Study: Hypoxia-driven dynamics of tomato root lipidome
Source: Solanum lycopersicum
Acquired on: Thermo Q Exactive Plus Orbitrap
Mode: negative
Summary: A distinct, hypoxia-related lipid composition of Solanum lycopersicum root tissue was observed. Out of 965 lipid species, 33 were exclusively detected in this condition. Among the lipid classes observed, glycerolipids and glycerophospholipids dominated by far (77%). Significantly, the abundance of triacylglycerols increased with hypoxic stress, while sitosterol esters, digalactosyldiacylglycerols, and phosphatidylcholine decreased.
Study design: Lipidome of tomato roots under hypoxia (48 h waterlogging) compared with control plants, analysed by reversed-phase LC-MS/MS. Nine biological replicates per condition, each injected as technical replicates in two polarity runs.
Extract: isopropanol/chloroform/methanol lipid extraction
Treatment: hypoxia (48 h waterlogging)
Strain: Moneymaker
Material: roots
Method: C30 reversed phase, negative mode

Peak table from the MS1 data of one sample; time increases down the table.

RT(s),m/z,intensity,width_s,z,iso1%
49,131.914,4.4e5,26,-,-
49,100.924,4.2e5,6,-,-
49,118.925,1.9e5,14,-,-
50,114.933,3.4e5,4,-,-
50,130.928,2.3e5,9,-,-
52,393.050,4.7e5,14,1,18
52,335.099,4.7e5,8,-,-
52,517.133,2.1e5,13,1,30
52,261.914,2.0e5,14,-,-
52,303.072,1.8e5,8,-,-
52,483.109,1.5e5,6,-,-
52,260.916,1.5e5,10,-,-
52,669.246,1.4e5,11,-,-
52,295.025,1.3e5,8,-,-
52,559.128,1.2e5,6,-,-
52,183.897,1.0e5,9,-,-
52,158.968,8.9e4,16,-,-
52,137.034,8.4e4,9,-,-
52,112.972,6.3e4,7,-,-
52,262.912,5.9e4,8,-,-
52,187.060,5.8e4,9,-,-
52,173.868,5.7e4,7,-,-
53,240.028,5.0e5,8,-,-
53,348.054,4.9e5,8,-,-
53,401.109,4.4e5,8,1,23
53,358.130,4.3e5,13,1,26
53,111.007,4.1e5,13,-,-
53,481.112,4.0e5,8,-,-
53,348.101,3.8e5,8,-,-
53,306.919,3.5e5,6,-,-
53,172.940,3.4e5,6,-,-
53,228.903,3.4e5,7,-,-
53,305.052,2.6e5,6,-,-
53,226.996,2.3e5,10,-,-
53,282.114,2.3e5,11,-,-
53,270.056,2.2e5,13,-,-
53,108.901,2.2e5,6,-,-
53,474.177,2.2e5,8,-,-
53,374.124,2.1e5,8,-,-
53,145.013,2.0e5,13,-,-
53,127.036,1.9e5,8,-,-
53,365.138,1.9e5,10,-,-
53,623.240,1.5e5,11,-,-
53,345.075,1.5e5,6,-,-
53,421.091,1.5e5,6,-,-
53,371.099,1.5e5,8,-,-
53,361.070,1.5e5,6,-,-
53,204.051,1.5e5,10,-,-
53,431.192,1.5e5,11,-,-
53,110.898,1.5e5,6,-,-
53,217.054,1.5e5,10,-,-
53,152.883,1.5e5,5,-,-
53,186.917,1.4e5,6,-,-
53,115.002,1.3e5,13,-,-
53,510.154,1.2e5,6,-,-
53,433.150,1.2e5,11,-,-
53,461.166,1.1e5,13,-,-
53,225.061,1.1e5,13,-,-
53,199.022,1.0e5,6,-,-
53,555.164,1.0e5,6,-,-
53,195.029,9.8e4,8,-,-
53,453.170,9.7e4,6,-,-
53,129.962,9.5e4,11,-,-
53,296.062,9.5e4,8,-,-
53,152.995,9.2e4,6,-,-
53,213.963,8.2e4,6,-,-
53,659.217,8.0e4,6,-,-
53,255.028,7.7e4,6,-,-
53,215.032,7.4e4,6,-,-
53,165.018,6.6e4,9,-,-
53,126.952,5.9e4,6,-,-
55,186.113,4.2e5,13,-,-
55,415.198,3.9e5,14,1,24
55,385.114,3.6e5,10,1,21
55,130.956,3.3e5,13,-,-
55,332.922,2.6e5,6,-,-
55,250.057,2.6e5,13,-,-
55,200.129,2.3e5,13,-,-
55,112.945,2.2e5,12,-,-
55,309.119,2.2e5,13,-,-
55,405.168,2.0e5,8,-,-
55,299.090,1.9e5,6,-,-
55,255.091,1.9e5,10,-,-
55,461.203,1.8e5,11,-,-
55,218.030,1.8e5,11,-,-
55,329.087,1.8e5,16,-,-
55,350.051,1.7e5,6,-,-
55,565.192,1.7e5,13,-,-
55,242.025,1.6e5,8,-,-
55,120.926,1.5e5,6,-,-
55,327.122,1.4e5,8,-,-
55,265.057,1.3e5,8,-,-
55,423.090,1.2e5,6,-,-
55,319.059,1.1e5,6,-,-
55,237.025,9.0e4,6,-,-
55,421.163,7.8e4,6,-,-
55,132.867,7.1e4,9,-,-
55,375.166,6.7e4,13,-,-
55,296.083,6.5e4,6,-,-
55,520.182,6.4e4,8,-,-
